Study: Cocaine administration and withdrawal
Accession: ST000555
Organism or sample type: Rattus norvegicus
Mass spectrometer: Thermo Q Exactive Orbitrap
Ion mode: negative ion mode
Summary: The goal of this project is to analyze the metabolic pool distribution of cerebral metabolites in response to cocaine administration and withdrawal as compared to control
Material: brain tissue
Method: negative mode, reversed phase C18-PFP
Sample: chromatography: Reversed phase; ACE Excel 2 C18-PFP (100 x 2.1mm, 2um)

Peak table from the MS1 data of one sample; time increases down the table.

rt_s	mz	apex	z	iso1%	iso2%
156	271.2	2.3e4	1	21	-
157	353.2	1.4e4	-	-	-
157	500.2	7.7e3	-	-	-
157	288.2	1.6e4	-	-	-
157	923.0	6.2e3	-	-	-
158	833.2	7.0e3	-	-	-
158	776.2	6.5e3	-	-	-
158	780.7	6.5e3	-	-	-
158	875.8	5.9e3	-	-	-
158	801.1	3.8e4	1	38	-
158	411.2	2.7e4	1	19	-
158	804.0	1.2e4	1	42	-
158	803.1	1.2e4	-	-	-
158	823.1	7.2e3	-	-	-
158	429.0	6.2e3	-	-	-
158	798.0	6.0e3	-	-	-
159	750.5	5.7e3	-	-	-
159	451.2	5.7e3	-	-	-
159	907.2	7.1e3	1	52	-
160	424.1	2.6e4	1	34	-
160	907.6	1.1e4	1	45	-
160	576.1	9.8e3	1	47	-
160	819.4	9.7e3	1	69	-
160	241.2	9.2e3	-	-	-
160	319.0	7.1e3	-	-	-
160	502.1	6.4e3	-	-	-
160	444.1	5.7e3	-	-	-
161	387.1	1.2e4	1	24	-
161	937.4	5.9e3	-	-	-
161	870.6	8.2e3	-	-	-
161	344.2	7.7e3	-	-	-
161	271.1	2.0e4	-	-	-
161	337.1	7.4e3	-	-	-
161	789.3	6.4e3	-	-	-
162	486.2	1.8e4	-	-	-
162	522.2	1.1e4	1	33	-
162	373.2	1.0e4	-	-	-
162	871.4	7.8e3	-	-	-
162	571.3	1.7e4	1	29	-
162	471.3	1.1e4	-	-	-
162	892.3	8.9e3	-	-	-
162	435.3	8.0e3	-	-	-
162	472.3	6.0e3	-	-	-
163	916.7	1.8e4	1	24	-
163	873.1	1.2e4	1	45	-
163	437.2	9.9e3	-	-	-
163	293.2	6.5e3	-	-	-
163	222.6	2.8e4	-	-	-
163	860.6	1.8e4	-	-	-
163	838.2	9.9e3	-	-	-
163	859.2	8.7e3	-	-	-
164	601.8	3.0e4	1	33	15
164	206.7	2.8e4	-	-	-
164	338.2	1.6e4	-	-	-
164	304.1	8.2e3	-	-	-
164	588.0	5.7e3	-	-	-
164	436.2	3.2e4	-	-	-
164	511.9	1.2e4	-	-	-
164	309.3	5.9e3	-	-	-
165	335.2	1.5e4	-	-	-
165	242.2	1.3e4	-	-	-
165	814.3	8.9e3	-	-	-
165	894.9	8.3e3	-	-	-
165	792.9	7.1e3	-	-	-
165	794.6	6.4e3	-	-	-
165	918.2	5.8e3	-	-	-
165	380.2	2.7e4	1	34	-
165	781.1	7.2e3	1	64	-
165	467.2	7.0e3	-	-	-
165	712.5	6.6e3	-	-	-
166	359.1	2.2e4	1	28	-
166	780.6	1.6e4	-	-	-
166	230.2	1.4e4	1	20	-
166	837.1	1.2e4	-	-	-
166	800.9	1.1e4	1	51	24
166	823.2	7.3e3	-	-	-
166	631.3	6.9e3	1	42	-
166	825.1	5.6e3	-	-	-
166	425.2	1.5e4	1	26	-
166	372.2	7.0e3	-	-	-
167	911.3	1.3e4	1	40	-
167	323.2	1.1e4	-	-	-
167	848.5	7.5e3	1	48	-
168	305.1	1.3e4	1	22	-
168	861.1	1.1e4	-	-	-
168	370.2	8.3e3	-	-	-
168	388.1	6.6e3	-	-	-
168	389.2	5.7e3	-	-	-
168	736.2	1.5e4	1	32	-
169	410.3	1.7e4	-	-	-
169	413.4	9.3e3	-	-	-
169	379.2	2.8e4	-	-	-
169	263.1	2.3e4	1	22	-
170	359.1	2.4e4	-	-	-
170	229.1	9.4e3	-	-	-
170	381.2	7.4e3	-	-	-
170	574.2	1.3e4	1	37	-
170	952.1	8.7e3	-	-	-
170	524.2	6.5e3	1	53	-
170	522.1	2.0e4	1	23	-
